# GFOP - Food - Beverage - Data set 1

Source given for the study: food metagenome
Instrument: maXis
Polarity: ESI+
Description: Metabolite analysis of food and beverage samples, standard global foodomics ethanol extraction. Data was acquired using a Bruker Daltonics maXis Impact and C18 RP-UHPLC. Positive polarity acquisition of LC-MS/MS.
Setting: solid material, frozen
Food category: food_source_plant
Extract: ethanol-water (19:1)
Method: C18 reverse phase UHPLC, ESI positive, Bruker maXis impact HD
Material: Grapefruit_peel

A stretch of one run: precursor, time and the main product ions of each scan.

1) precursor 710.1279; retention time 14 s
# m/z	Rel. Int.
365.1053	999
366.1067	170
208.9733	149
89.1070	142
371.0252	95
203.0523	74
381.0833	57
367.1096	57
419.0313	51
72.0816	49
181.9627	37
210.9697	28
222.9854	25
185.0411	25
543.1375	25
136.9409	23
373.0251	22
122.9262	21

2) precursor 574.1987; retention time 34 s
# m/z	Rel. Int.
136.0611	999
175.0601	469
127.0400	204
574.1963	190
145.0477	147
137.0637	124
229.0724	117
157.0492	105
403.1222	97
247.0828	71
85.0292	65
97.0277	64
385.1148	61
421.1352	58
115.0368	53
252.1230	52
230.0753	50
271.0811	47
422.1375	46
176.0642	45
103.0367	30

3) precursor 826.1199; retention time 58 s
# m/z	Rel. Int.
622.0297	999
188.0699	244
205.0966	140
623.0320	136
189.0730	34
206.1003	28
624.0332	22
540.0041	14
146.0600	13

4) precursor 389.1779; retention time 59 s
# m/z	Rel. Int.
389.1765	999
177.0520	126
145.0280	85
371.1631	43
209.1137	33

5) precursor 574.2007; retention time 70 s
# m/z	Rel. Int.
136.0611	999
574.1987	162
175.0595	116
137.0656	73
127.0397	46
145.0500	34
162.0549	32
556.1860	32
403.1152	22
119.0362	18
247.0809	18
85.0274	17
188.0613	17
557.2946	15
558.2869	15
103.0398	15

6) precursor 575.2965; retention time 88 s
# m/z	Rel. Int.
136.0614	999
557.2861	721
558.2889	204
403.1733	96
495.2839	95
511.2772	86
175.0603	83
539.2729	73
559.2927	68
540.2794	67
137.0648	67
513.2908	63
483.2845	46
496.2747	41
488.2316	40
115.0406	40
138.0927	39
478.2585	35
477.2764	35
466.2601	34
155.1180	34
512.2779	32

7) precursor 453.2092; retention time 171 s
# m/z	Rel. Int.
453.2108	999
203.0527	97
159.1189	39
363.1941	37

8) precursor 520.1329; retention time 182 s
# m/z	Rel. Int.
193.0480	999
331.0992	797
215.0316	780
153.0543	163
194.0529	96
377.0827	95
332.1024	89
270.0578	53
321.0229	50
185.0101	46
185.0412	46
219.0159	44
293.0498	37
411.0648	37
520.1298	37
233.0419	36
335.0419	36
129.0530	34
85.0291	29

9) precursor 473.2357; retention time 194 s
# m/z	Rel. Int.
473.2346	999
295.1902	116
293.1727	90
471.2228	53
225.1080	51
203.0489	33
431.1910	31
176.0700	24

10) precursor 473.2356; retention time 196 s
# m/z	Rel. Int.
473.2362	999
295.1896	106
431.1575	101
471.2108	90
201.0362	58
127.0399	57
293.1753	57
432.1602	56
161.0586	52
369.1510	52
269.0963	40
107.0829	38
203.0525	36

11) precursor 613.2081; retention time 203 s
# m/z	Rel. Int.
613.2090	999
451.1561	256
452.1620	42
163.0368	37
287.0544	30
127.0372	23
145.0482	18
453.1653	17
151.1086	13

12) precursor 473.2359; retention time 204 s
# m/z	Rel. Int.
473.2356	999
295.1869	293
293.1704	103
141.0510	93
296.1898	53
337.1616	45
471.2207	33
294.1769	25
203.0515	22
163.0389	20
311.1797	18
145.0464	15
164.0407	15
370.1276	15
201.0381	14
127.0378	13
103.0374	11
169.0440	11
93.0736	11
151.1115	8
99.0430	8
107.0852	8
